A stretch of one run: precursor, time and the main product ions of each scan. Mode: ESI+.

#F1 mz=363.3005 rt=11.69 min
147.051: I = 94 | 192.147: I = 93 | 192.165: I = 84 | 198.146: I = 132 | 220.166: I = 373 | 234.183: I = 999 | 235.189: I = 203 | 248.197: I = 145 | 251.209: I = 160 | 361.281: I = 86

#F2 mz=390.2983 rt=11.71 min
104.067: I = 12 | 114.056: I = 23 | 225.043: I = 28 | 227.024: I = 17 | 231.085: I = 17 | 250.179: I = 19 | 285.025: I = 13 | 299.058: I = 33 | 370.299: I = 13 | 390.298: I = 999

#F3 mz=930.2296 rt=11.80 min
299.062: I = 501 | 355.070: I = 975 | 356.071: I = 789 | 357.067: I = 999 | 359.030: I = 418 | 360.029: I = 385 | 371.100: I = 462 | 373.094: I = 385 | 431.087: I = 384 | 930.225: I = 817

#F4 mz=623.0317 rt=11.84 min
331.955: I = 96 | 393.971: I = 145 | 415.974: I = 125 | 455.990: I = 155 | 475.993: I = 188 | 477.988: I = 305 | 540.006: I = 788 | 541.010: I = 98 | 558.015: I = 252 | 623.031: I = 999

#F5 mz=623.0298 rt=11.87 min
393.973: I = 182 | 413.979: I = 132 | 415.974: I = 122 | 455.987: I = 175 | 475.992: I = 183 | 477.989: I = 286 | 540.005: I = 820 | 541.004: I = 97 | 558.016: I = 303 | 623.031: I = 999

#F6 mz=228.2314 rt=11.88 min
97.068: I = 62 | 102.092: I = 144 | 109.096: I = 48 | 112.077: I = 39 | 116.106: I = 43 | 117.108: I = 37 | 163.024: I = 37 | 181.116: I = 37 | 214.123: I = 38 | 228.232: I = 999

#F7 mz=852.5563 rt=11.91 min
188.092: I = 82 | 286.068: I = 69 | 299.062: I = 97 | 355.071: I = 135 | 356.072: I = 90 | 359.022: I = 95 | 371.100: I = 70 | 549.487: I = 999 | 550.491: I = 312 | 551.496: I = 91

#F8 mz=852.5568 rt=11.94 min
299.061: I = 66 | 355.070: I = 216 | 356.070: I = 99 | 359.029: I = 78 | 371.104: I = 87 | 429.089: I = 63 | 549.489: I = 999 | 550.494: I = 350 | 551.496: I = 88 | 768.513: I = 57

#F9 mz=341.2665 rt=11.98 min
163.145: I = 129 | 166.123: I = 74 | 173.130: I = 95 | 186.067: I = 74 | 186.098: I = 80 | 208.064: I = 90 | 222.092: I = 76 | 296.145: I = 123 | 324.304: I = 95 | 341.265: I = 999

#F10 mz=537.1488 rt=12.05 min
225.048: I = 253 | 281.297: I = 154 | 282.279: I = 999 | 283.281: I = 205 | 285.008: I = 321 | 285.049: I = 149 | 299.067: I = 185 | 299.303: I = 143 | 300.064: I = 196 | 355.066: I = 251

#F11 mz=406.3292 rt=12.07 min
101.059: I = 47 | 149.023: I = 63 | 152.153: I = 50 | 153.008: I = 66 | 154.126: I = 48 | 155.016: I = 118 | 171.015: I = 176 | 374.301: I = 56 | 404.312: I = 116 | 406.329: I = 999

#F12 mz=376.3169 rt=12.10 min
123.083: I = 50 | 137.060: I = 48 | 149.066: I = 76 | 169.034: I = 48 | 194.040: I = 51 | 203.070: I = 54 | 240.203: I = 49 | 374.205: I = 56 | 374.301: I = 548 | 376.319: I = 999

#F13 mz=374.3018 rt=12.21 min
227.015: I = 9 | 329.220: I = 5 | 374.302: I = 999

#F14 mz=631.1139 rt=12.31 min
223.062: I = 702 | 285.006: I = 329 | 299.059: I = 386 | 300.058: I = 206 | 355.069: I = 775 | 356.069: I = 407 | 357.066: I = 283 | 359.031: I = 191 | 374.299: I = 193 | 631.115: I = 999

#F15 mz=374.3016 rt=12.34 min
109.103: I = 36 | 173.073: I = 38 | 209.012: I = 38 | 211.007: I = 35 | 211.172: I = 37 | 259.121: I = 35 | 267.103: I = 36 | 267.135: I = 37 | 312.155: I = 36 | 374.303: I = 999

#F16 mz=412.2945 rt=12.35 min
376.317: I = 999 | 377.320: I = 232

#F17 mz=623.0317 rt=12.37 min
331.953: I = 179 | 393.968: I = 221 | 413.981: I = 154 | 415.975: I = 159 | 455.990: I = 168 | 475.993: I = 241 | 477.990: I = 356 | 540.007: I = 938 | 558.016: I = 235 | 623.034: I = 999

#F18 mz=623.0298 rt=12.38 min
393.975: I = 268 | 413.976: I = 147 | 415.974: I = 140 | 455.987: I = 211 | 475.995: I = 219 | 477.990: I = 427 | 540.007: I = 962 | 541.004: I = 132 | 558.018: I = 319 | 623.032: I = 999

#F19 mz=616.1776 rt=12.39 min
167.055: I = 393 | 239.096: I = 470 | 240.096: I = 370 | 241.093: I = 499 | 287.008: I = 385 | 301.060: I = 563 | 356.071: I = 540 | 357.068: I = 999 | 358.069: I = 801 | 359.067: I = 428

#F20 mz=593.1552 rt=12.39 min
167.054: I = 239 | 239.096: I = 283 | 285.009: I = 330 | 299.063: I = 577 | 301.056: I = 184 | 310.309: I = 999 | 327.342: I = 254 | 355.074: I = 424 | 356.068: I = 207 | 590.445: I = 153

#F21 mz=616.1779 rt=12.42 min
167.055: I = 402 | 239.094: I = 437 | 240.096: I = 324 | 241.093: I = 509 | 287.007: I = 401 | 301.059: I = 519 | 356.070: I = 569 | 357.067: I = 999 | 358.068: I = 688 | 359.065: I = 400

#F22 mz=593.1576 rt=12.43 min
167.056: I = 168 | 239.099: I = 404 | 285.008: I = 346 | 299.059: I = 157 | 310.310: I = 999 | 311.308: I = 122 | 344.978: I = 121 | 355.071: I = 461 | 400.988: I = 106 | 591.464: I = 110

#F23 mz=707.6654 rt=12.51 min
111.117: I = 65 | 301.291: I = 55 | 309.314: I = 116 | 319.299: I = 187 | 337.309: I = 177 | 354.336: I = 999 | 355.323: I = 790 | 356.327: I = 199 | 376.317: I = 58 | 563.501: I = 88

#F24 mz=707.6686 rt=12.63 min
169.160: I = 197 | 301.293: I = 144 | 309.317: I = 203 | 337.312: I = 187 | 354.336: I = 994 | 355.321: I = 999 | 356.325: I = 143 | 376.319: I = 261 | 563.502: I = 331 | 564.507: I = 192

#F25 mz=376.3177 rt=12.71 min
149.056: I = 53 | 149.109: I = 55 | 153.106: I = 58 | 177.106: I = 66 | 181.065: I = 55 | 192.067: I = 67 | 219.074: I = 66 | 224.112: I = 75 | 374.308: I = 110 | 376.318: I = 999

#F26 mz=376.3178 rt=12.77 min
112.083: I = 58 | 116.074: I = 99 | 149.107: I = 160 | 151.041: I = 57 | 201.122: I = 51 | 219.152: I = 49 | 234.220: I = 55 | 250.964: I = 57 | 374.315: I = 55 | 376.320: I = 999

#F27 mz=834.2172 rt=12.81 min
223.064: I = 563 | 225.044: I = 158 | 281.052: I = 174 | 285.014: I = 186 | 299.061: I = 734 | 355.067: I = 999 | 356.070: I = 383 | 357.066: I = 252 | 359.029: I = 313 | 371.097: I = 300

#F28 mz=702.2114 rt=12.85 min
223.062: I = 476 | 225.045: I = 161 | 285.012: I = 270 | 299.063: I = 415 | 355.069: I = 999 | 356.073: I = 296 | 359.026: I = 427 | 360.027: I = 173 | 371.104: I = 277 | 429.091: I = 151

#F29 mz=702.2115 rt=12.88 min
223.064: I = 453 | 225.043: I = 306 | 285.011: I = 372 | 299.060: I = 610 | 355.070: I = 999 | 356.072: I = 314 | 357.069: I = 204 | 359.027: I = 585 | 371.099: I = 253 | 429.088: I = 271

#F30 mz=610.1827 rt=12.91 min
149.045: I = 134 | 167.056: I = 287 | 239.094: I = 676 | 285.010: I = 442 | 299.062: I = 511 | 355.070: I = 999 | 356.073: I = 338 | 357.065: I = 206 | 415.038: I = 160 | 418.998: I = 192

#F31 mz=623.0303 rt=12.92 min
393.971: I = 149 | 413.975: I = 132 | 415.975: I = 112 | 455.988: I = 137 | 475.997: I = 143 | 477.990: I = 351 | 540.009: I = 802 | 541.005: I = 119 | 558.016: I = 256 | 623.035: I = 999

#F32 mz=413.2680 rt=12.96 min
121.063: I = 595 | 169.068: I = 704 | 172.098: I = 571 | 188.194: I = 522 | 222.078: I = 616 | 301.151: I = 689 | 302.150: I = 595 | 352.225: I = 999 | 353.209: I = 561 | 369.254: I = 640

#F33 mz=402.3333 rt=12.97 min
126.055: I = 73 | 147.100: I = 76 | 149.096: I = 94 | 191.136: I = 63 | 195.117: I = 75 | 211.139: I = 71 | 259.107: I = 65 | 274.109: I = 66 | 291.263: I = 86 | 402.332: I = 999

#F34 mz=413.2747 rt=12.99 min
152.034: I = 550 | 175.032: I = 516 | 176.109: I = 539 | 209.136: I = 544 | 219.154: I = 633 | 239.186: I = 522 | 301.141: I = 699 | 321.146: I = 539 | 355.282: I = 999 | 411.321: I = 594

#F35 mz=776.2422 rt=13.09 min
223.064: I = 207 | 285.010: I = 233 | 299.060: I = 526 | 355.069: I = 999 | 356.070: I = 476 | 357.066: I = 243 | 359.028: I = 428 | 360.028: I = 206 | 371.098: I = 360 | 429.087: I = 250

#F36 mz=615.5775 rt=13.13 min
149.041: I = 131 | 157.120: I = 125 | 239.089: I = 236 | 301.064: I = 112 | 355.067: I = 115 | 356.069: I = 125 | 357.062: I = 253 | 359.061: I = 113 | 517.283: I = 123 | 615.582: I = 999

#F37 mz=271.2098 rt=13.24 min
126.093: I = 132 | 149.059: I = 74 | 167.074: I = 90 | 167.116: I = 179 | 168.103: I = 414 | 169.083: I = 100 | 169.100: I = 91 | 207.149: I = 416 | 225.159: I = 999 | 226.146: I = 303

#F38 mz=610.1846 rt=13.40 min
167.055: I = 251 | 239.095: I = 637 | 285.012: I = 388 | 299.064: I = 668 | 355.069: I = 999 | 356.070: I = 460 | 357.071: I = 330 | 373.075: I = 182 | 400.985: I = 211 | 418.998: I = 185

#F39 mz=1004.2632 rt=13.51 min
299.063: I = 489 | 355.069: I = 999 | 356.071: I = 745 | 357.068: I = 779 | 359.027: I = 413 | 361.027: I = 322 | 371.100: I = 511 | 372.104: I = 344 | 373.098: I = 355 | 431.088: I = 385

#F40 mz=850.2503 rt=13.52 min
223.062: I = 145 | 225.044: I = 149 | 299.059: I = 592 | 355.070: I = 999 | 356.071: I = 377 | 359.026: I = 223 | 371.099: I = 305 | 373.078: I = 208 | 429.093: I = 135 | 447.113: I = 111

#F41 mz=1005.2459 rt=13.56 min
299.062: I = 601 | 355.070: I = 964 | 356.070: I = 974 | 357.068: I = 999 | 358.070: I = 521 | 361.029: I = 526 | 371.101: I = 561 | 373.098: I = 659 | 1003.243: I = 691 | 1005.241: I = 656

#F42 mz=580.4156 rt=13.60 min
157.122: I = 66 | 228.025: I = 76 | 282.283: I = 74 | 317.019: I = 61 | 355.031: I = 69 | 380.223: I = 101 | 381.243: I = 82 | 473.362: I = 64 | 522.233: I = 60 | 580.416: I = 999

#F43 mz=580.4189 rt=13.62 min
193.089: I = 104 | 205.072: I = 78 | 282.280: I = 83 | 294.209: I = 83 | 296.219: I = 101 | 354.339: I = 85 | 380.213: I = 118 | 380.240: I = 219 | 578.657: I = 248 | 580.420: I = 999

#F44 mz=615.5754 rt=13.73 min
113.060: I = 70 | 134.092: I = 77 | 241.091: I = 73 | 283.056: I = 112 | 299.062: I = 140 | 355.071: I = 96 | 357.059: I = 107 | 358.073: I = 78 | 359.087: I = 86 | 615.580: I = 999

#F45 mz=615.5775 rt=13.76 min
151.044: I = 70 | 214.148: I = 67 | 238.117: I = 71 | 266.179: I = 74 | 315.163: I = 60 | 340.250: I = 70 | 374.302: I = 73 | 424.116: I = 65 | 559.516: I = 61 | 615.580: I = 999

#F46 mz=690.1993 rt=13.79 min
239.094: I = 323 | 241.091: I = 342 | 356.071: I = 398 | 357.069: I = 565 | 359.027: I = 393 | 360.028: I = 616 | 361.027: I = 999 | 362.026: I = 591 | 431.089: I = 519 | 432.088: I = 559

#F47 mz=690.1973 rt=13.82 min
167.056: I = 514 | 239.095: I = 539 | 241.093: I = 425 | 357.068: I = 618 | 359.028: I = 499 | 360.028: I = 548 | 361.025: I = 999 | 362.026: I = 789 | 431.085: I = 529 | 432.089: I = 546

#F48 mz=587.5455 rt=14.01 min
132.988: I = 144 | 165.000: I = 115 | 190.933: I = 81 | 198.995: I = 88 | 209.081: I = 78 | 216.923: I = 106 | 251.031: I = 93 | 340.121: I = 90 | 351.057: I = 90 | 587.545: I = 999

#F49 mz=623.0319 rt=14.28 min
393.965: I = 154 | 413.973: I = 162 | 415.972: I = 202 | 455.985: I = 212 | 475.994: I = 212 | 477.987: I = 355 | 540.008: I = 999 | 541.013: I = 107 | 558.013: I = 264 | 623.031: I = 956

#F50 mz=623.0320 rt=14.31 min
393.975: I = 156 | 413.973: I = 97 | 415.972: I = 89 | 455.985: I = 115 | 475.990: I = 179 | 477.989: I = 309 | 540.007: I = 701 | 541.009: I = 90 | 558.017: I = 274 | 623.031: I = 999

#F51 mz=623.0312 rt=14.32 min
289.941: I = 127 | 393.969: I = 258 | 415.969: I = 155 | 455.988: I = 199 | 475.991: I = 211 | 477.990: I = 369 | 540.007: I = 979 | 541.011: I = 132 | 558.016: I = 327 | 623.032: I = 999

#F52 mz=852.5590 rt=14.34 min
188.087: I = 47 | 221.036: I = 56 | 239.235: I = 56 | 250.052: I = 68 | 286.064: I = 58 | 304.077: I = 102 | 549.486: I = 999 | 550.491: I = 347 | 551.496: I = 153 | 768.518: I = 51

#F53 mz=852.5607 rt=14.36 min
95.087: I = 44 | 188.096: I = 141 | 206.100: I = 44 | 220.038: I = 71 | 304.073: I = 64 | 549.487: I = 999 | 550.494: I = 299 | 551.503: I = 164 | 552.491: I = 47 | 768.508: I = 47

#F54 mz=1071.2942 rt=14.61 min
225.016: I = 80 | 243.026: I = 999 | 261.039: I = 60 | 405.084: I = 400 | 423.094: I = 62 | 567.124: I = 114 | 632.100: I = 55 | 645.972: I = 63 | 790.640: I = 58 | 806.537: I = 55

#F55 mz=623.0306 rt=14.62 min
393.969: I = 203 | 413.977: I = 117 | 415.970: I = 114 | 455.987: I = 145 | 475.994: I = 158 | 477.989: I = 322 | 540.005: I = 845 | 541.008: I = 98 | 558.019: I = 241 | 623.032: I = 999

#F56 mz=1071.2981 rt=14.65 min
163.044: I = 60 | 225.018: I = 51 | 243.026: I = 999 | 261.039: I = 111 | 405.078: I = 351 | 406.090: I = 66 | 567.137: I = 105 | 675.076: I = 41 | 864.880: I = 44 | 1064.330: I = 43

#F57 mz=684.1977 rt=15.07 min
225.039: I = 84 | 239.085: I = 152 | 240.094: I = 104 | 341.016: I = 173 | 355.087: I = 128 | 356.068: I = 91 | 359.032: I = 79 | 474.060: I = 93 | 622.028: I = 999 | 623.024: I = 217

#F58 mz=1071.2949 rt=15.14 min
98.982: I = 62 | 145.048: I = 72 | 225.015: I = 49 | 243.025: I = 999 | 245.028: I = 80 | 261.036: I = 110 | 405.079: I = 388 | 423.091: I = 68 | 567.130: I = 68 | 568.143: I = 44

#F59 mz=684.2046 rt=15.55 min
223.114: I = 72 | 239.095: I = 74 | 356.074: I = 66 | 359.027: I = 86 | 430.095: I = 81 | 498.803: I = 67 | 539.997: I = 126 | 622.026: I = 999 | 623.036: I = 379 | 624.030: I = 155

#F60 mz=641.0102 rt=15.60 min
145.059: I = 423 | 393.134: I = 362 | 397.174: I = 371 | 532.231: I = 349 | 556.064: I = 458 | 602.017: I = 999 | 602.351: I = 352 | 611.309: I = 388 | 628.082: I = 371 | 635.885: I = 528

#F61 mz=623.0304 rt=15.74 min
331.951: I = 126 | 351.960: I = 111 | 393.969: I = 259 | 413.975: I = 172 | 455.985: I = 219 | 475.991: I = 247 | 477.986: I = 393 | 540.003: I = 964 | 558.014: I = 299 | 623.028: I = 999

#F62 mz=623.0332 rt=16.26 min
393.971: I = 208 | 413.976: I = 130 | 415.974: I = 126 | 455.986: I = 175 | 475.995: I = 203 | 477.987: I = 373 | 540.006: I = 867 | 541.008: I = 127 | 558.017: I = 321 | 623.031: I = 999

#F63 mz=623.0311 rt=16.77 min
393.969: I = 194 | 413.977: I = 125 | 415.972: I = 156 | 455.987: I = 179 | 475.993: I = 189 | 477.990: I = 318 | 540.007: I = 890 | 541.008: I = 115 | 558.018: I = 279 | 623.032: I = 999

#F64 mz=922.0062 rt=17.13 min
220.085: I = 67 | 274.111: I = 64 | 285.095: I = 65 | 340.049: I = 76 | 366.137: I = 75 | 458.091: I = 72 | 498.880: I = 78 | 499.043: I = 67 | 534.894: I = 101 | 922.002: I = 999

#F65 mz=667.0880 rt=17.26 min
97.031: I = 73 | 112.054: I = 110 | 152.056: I = 137 | 370.872: I = 66 | 415.973: I = 63 | 540.021: I = 153 | 558.050: I = 89 | 622.029: I = 999 | 623.035: I = 134 | 624.054: I = 73

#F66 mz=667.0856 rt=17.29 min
167.047: I = 66 | 176.996: I = 157 | 289.936: I = 79 | 477.983: I = 71 | 502.033: I = 62 | 505.903: I = 73 | 541.898: I = 64 | 622.032: I = 999 | 623.025: I = 147 | 623.060: I = 119

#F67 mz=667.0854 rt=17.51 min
152.058: I = 109 | 337.105: I = 61 | 353.963: I = 53 | 554.055: I = 60 | 558.107: I = 63 | 622.027: I = 999 | 622.086: I = 55 | 622.147: I = 84 | 623.040: I = 233

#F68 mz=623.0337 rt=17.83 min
331.953: I = 103 | 393.971: I = 173 | 413.977: I = 122 | 415.973: I = 101 | 455.988: I = 156 | 475.995: I = 192 | 477.991: I = 296 | 540.008: I = 826 | 558.018: I = 280 | 623.034: I = 999

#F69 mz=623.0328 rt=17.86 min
393.971: I = 196 | 413.978: I = 121 | 415.973: I = 110 | 455.988: I = 205 | 475.994: I = 209 | 477.990: I = 327 | 540.007: I = 885 | 541.007: I = 113 | 558.016: I = 273 | 623.032: I = 999

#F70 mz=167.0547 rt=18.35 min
115.003: I = 120 | 115.055: I = 97 | 124.086: I = 87 | 124.977: I = 87 | 133.010: I = 221 | 139.123: I = 210 | 149.046: I = 391 | 151.024: I = 999 | 152.027: I = 462 | 157.000: I = 145

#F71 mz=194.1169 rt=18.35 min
98.061: I = 85 | 102.959: I = 56 | 107.051: I = 493 | 107.076: I = 59 | 134.830: I = 72 | 135.044: I = 999 | 136.047: I = 60 | 153.013: I = 91 | 171.017: I = 71 | 194.116: I = 143

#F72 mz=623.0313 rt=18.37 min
331.954: I = 137 | 393.970: I = 211 | 413.978: I = 147 | 415.973: I = 122 | 455.988: I = 197 | 475.993: I = 227 | 477.990: I = 375 | 540.005: I = 963 | 558.017: I = 318 | 623.032: I = 999

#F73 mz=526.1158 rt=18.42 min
110.063: I = 82 | 117.057: I = 103 | 152.057: I = 312 | 153.056: I = 96 | 162.098: I = 84 | 251.055: I = 86 | 296.099: I = 204 | 314.110: I = 999 | 315.112: I = 105 | 511.149: I = 86

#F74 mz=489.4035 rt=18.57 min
137.132: I = 58 | 140.077: I = 60 | 170.051: I = 92 | 197.124: I = 66 | 209.128: I = 56 | 331.076: I = 58 | 444.352: I = 999 | 445.353: I = 415 | 446.338: I = 82 | 447.355: I = 97

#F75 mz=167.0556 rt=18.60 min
115.001: I = 225 | 120.080: I = 354 | 133.014: I = 720 | 134.016: I = 359 | 139.124: I = 366 | 149.044: I = 525 | 150.991: I = 239 | 151.024: I = 999 | 152.026: I = 326 | 153.029: I = 345

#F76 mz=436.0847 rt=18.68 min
97.107: I = 82 | 137.073: I = 122 | 144.063: I = 84 | 167.033: I = 78 | 178.071: I = 999 | 187.036: I = 77 | 190.073: I = 113 | 224.074: I = 417 | 389.187: I = 122 | 433.257: I = 81

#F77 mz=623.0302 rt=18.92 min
393.970: I = 177 | 413.976: I = 119 | 415.974: I = 114 | 455.986: I = 187 | 475.996: I = 198 | 477.988: I = 372 | 540.006: I = 889 | 541.008: I = 127 | 558.015: I = 280 | 623.033: I = 999

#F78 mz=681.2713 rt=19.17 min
313.280: I = 61 | 337.234: I = 75 | 355.072: I = 66 | 367.181: I = 58 | 379.088: I = 59 | 545.287: I = 86 | 591.269: I = 224 | 591.315: I = 69 | 635.271: I = 74 | 681.275: I = 999

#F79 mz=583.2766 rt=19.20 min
96.932: I = 55 | 166.121: I = 49 | 245.095: I = 52 | 280.266: I = 43 | 281.115: I = 54 | 310.307: I = 51 | 371.154: I = 43 | 537.280: I = 50 | 558.015: I = 102 | 583.273: I = 999

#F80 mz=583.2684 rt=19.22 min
147.015: I = 83 | 169.095: I = 81 | 183.101: I = 81 | 245.097: I = 98 | 247.132: I = 87 | 309.126: I = 99 | 318.137: I = 82 | 501.367: I = 82 | 558.028: I = 221 | 583.271: I = 999

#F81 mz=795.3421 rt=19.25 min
186.062: I = 52 | 290.100: I = 46 | 346.156: I = 41 | 381.283: I = 41 | 418.192: I = 49 | 552.182: I = 44 | 705.354: I = 97 | 749.341: I = 65 | 752.819: I = 40 | 795.336: I = 999

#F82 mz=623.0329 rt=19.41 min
393.970: I = 218 | 413.977: I = 140 | 415.974: I = 119 | 455.986: I = 162 | 475.993: I = 229 | 477.990: I = 330 | 540.006: I = 968 | 541.013: I = 119 | 558.017: I = 272 | 623.032: I = 999

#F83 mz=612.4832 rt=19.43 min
114.055: I = 172 | 121.098: I = 92 | 132.064: I = 205 | 149.129: I = 121 | 209.190: I = 439 | 322.235: I = 957 | 340.249: I = 999 | 341.247: I = 222 | 358.265: I = 112 | 609.429: I = 99

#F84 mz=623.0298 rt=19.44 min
331.952: I = 132 | 393.971: I = 235 | 413.977: I = 162 | 415.973: I = 129 | 455.985: I = 181 | 475.995: I = 249 | 477.987: I = 386 | 540.007: I = 999 | 558.016: I = 330 | 623.033: I = 947

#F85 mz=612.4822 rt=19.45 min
123.050: I = 74 | 132.069: I = 172 | 209.193: I = 184 | 322.234: I = 999 | 323.236: I = 152 | 340.247: I = 607 | 340.950: I = 74 | 341.250: I = 293 | 358.267: I = 142 | 609.453: I = 88

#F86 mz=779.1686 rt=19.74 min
155.143: I = 81 | 225.045: I = 85 | 322.142: I = 81 | 355.062: I = 95 | 359.027: I = 119 | 366.052: I = 82 | 421.186: I = 84 | 554.010: I = 999 | 555.007: I = 129 | 686.093: I = 93

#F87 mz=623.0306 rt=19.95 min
331.952: I = 126 | 393.973: I = 224 | 413.978: I = 121 | 415.970: I = 122 | 455.989: I = 211 | 475.994: I = 197 | 477.993: I = 279 | 540.006: I = 704 | 558.016: I = 279 | 623.034: I = 999

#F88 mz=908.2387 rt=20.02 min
281.045: I = 138 | 299.063: I = 233 | 355.068: I = 999 | 356.065: I = 163 | 359.028: I = 186 | 371.098: I = 415 | 372.098: I = 140 | 373.076: I = 225 | 429.086: I = 235 | 430.082: I = 188

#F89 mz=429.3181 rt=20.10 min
141.093: I = 27 | 158.965: I = 80 | 164.988: I = 29 | 226.951: I = 41 | 257.183: I = 26 | 327.183: I = 31 | 371.157: I = 26 | 383.241: I = 42 | 427.306: I = 135 | 429.318: I = 999

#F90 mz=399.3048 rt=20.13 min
112.077: I = 305 | 158.041: I = 320 | 207.098: I = 311 | 214.979: I = 562 | 257.049: I = 311 | 291.167: I = 999 | 297.164: I = 339 | 329.164: I = 387 | 336.233: I = 587 | 343.231: I = 324

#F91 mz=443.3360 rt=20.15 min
125.105: I = 51 | 131.006: I = 69 | 138.137: I = 56 | 164.994: I = 186 | 235.064: I = 51 | 251.034: I = 53 | 317.212: I = 49 | 382.128: I = 48 | 441.324: I = 150 | 443.334: I = 999

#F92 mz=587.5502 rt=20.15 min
120.985: I = 60 | 158.963: I = 77 | 184.976: I = 49 | 200.951: I = 81 | 251.031: I = 80 | 270.982: I = 52 | 317.207: I = 59 | 558.001: I = 81 | 585.445: I = 48 | 587.550: I = 999

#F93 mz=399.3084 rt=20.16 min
109.099: I = 66 | 114.058: I = 65 | 243.072: I = 100 | 285.173: I = 84 | 293.197: I = 61 | 336.227: I = 91 | 337.235: I = 81 | 360.069: I = 64 | 397.294: I = 93 | 399.306: I = 999

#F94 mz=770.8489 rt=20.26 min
158.964: I = 151 | 226.952: I = 999 | 294.940: I = 55 | 362.927: I = 219 | 430.916: I = 136

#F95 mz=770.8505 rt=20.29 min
158.962: I = 160 | 226.952: I = 999 | 294.940: I = 69 | 362.926: I = 269 | 430.913: I = 146

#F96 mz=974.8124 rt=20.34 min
158.965: I = 97 | 226.951: I = 999 | 294.937: I = 159 | 362.926: I = 742 | 430.913: I = 709 | 431.914: I = 75 | 498.902: I = 211 | 566.899: I = 170 | 634.877: I = 187 | 702.880: I = 85

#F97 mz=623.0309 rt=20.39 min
158.964: I = 211 | 216.922: I = 192 | 226.951: I = 283 | 393.974: I = 240 | 413.972: I = 174 | 475.994: I = 172 | 477.991: I = 262 | 540.003: I = 786 | 558.021: I = 312 | 623.030: I = 999

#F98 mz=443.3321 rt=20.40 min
95.870: I = 60 | 142.883: I = 42 | 168.119: I = 43 | 172.036: I = 47 | 212.131: I = 42 | 277.999: I = 48 | 298.161: I = 37 | 304.063: I = 37 | 441.312: I = 66 | 443.332: I = 999

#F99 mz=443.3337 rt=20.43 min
152.974: I = 81 | 226.140: I = 58 | 245.082: I = 58 | 251.038: I = 91 | 311.241: I = 77 | 312.183: I = 140 | 329.049: I = 61 | 396.252: I = 62 | 441.308: I = 147 | 443.335: I = 999

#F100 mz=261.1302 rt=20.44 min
118.084: I = 72 | 147.034: I = 71 | 148.089: I = 55 | 149.097: I = 54 | 160.085: I = 55 | 183.091: I = 119 | 218.151: I = 54 | 252.130: I = 69 | 259.166: I = 51 | 261.129: I = 999

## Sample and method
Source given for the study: Colostethus panamansis
MS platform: maXis
This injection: extract: ethyl acetate; setting: dorsal skin; medium: R2A broth
Data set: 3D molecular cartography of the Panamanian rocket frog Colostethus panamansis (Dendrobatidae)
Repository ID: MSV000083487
